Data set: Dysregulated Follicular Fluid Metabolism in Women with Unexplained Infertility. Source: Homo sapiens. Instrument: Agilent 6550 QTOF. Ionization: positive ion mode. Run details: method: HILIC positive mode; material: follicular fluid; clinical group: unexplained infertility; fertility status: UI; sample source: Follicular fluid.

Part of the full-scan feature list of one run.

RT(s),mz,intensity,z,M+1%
1055,822.7477,5.1e4,1,46
1055,820.7323,3.8e4,1,50
1055,796.7315,3.7e4,1,48
1055,808.7319,3.5e4,1,50
1055,872.7631,2.8e4,1,55
1055,834.7473,2.3e4,1,52
1055,782.7159,2.0e4,1,48
1055,846.7471,1.7e4,1,57
1055,341.3022,1.5e4,1,23
1055,920.3038,1.3e4,-,-
1055,523.4672,8.4e3,-,-
1059,850.7786,5.8e4,1,50
1059,876.7939,5.8e4,1,51
1059,874.7787,4.5e4,1,55
1059,900.7931,4.3e4,1,53
1059,848.7634,4.2e4,1,51
1059,902.8088,3.7e4,1,49
1059,824.7619,3.2e4,1,45
1059,836.7623,2.4e4,1,47
1059,810.7461,2.3e4,1,47
1059,862.7774,1.1e4,1,58
1059,838.7762,1.0e4,-,-
1059,551.4986,9.7e3,1,41
1059,577.5135,8.6e3,1,40
1063,995.3229,2.0e4,1,92
1063,994.3224,1.9e4,-,-
1063,864.7905,7.3e3,-,-
1135,230.1037,8.0e3,-,-
1268,250.9865,7.3e5,1,2
1268,473.9546,1.6e5,-,-
1268,265.0015,7.2e4,-,-
1268,223.9749,6.4e4,-,-
1268,272.9677,2.3e4,-,-
1268,367.0911,2.1e4,-,-
1268,309.0377,1.1e4,-,-
1268,288.9411,1.0e4,-,-
1268,279.0167,9.2e3,-,-
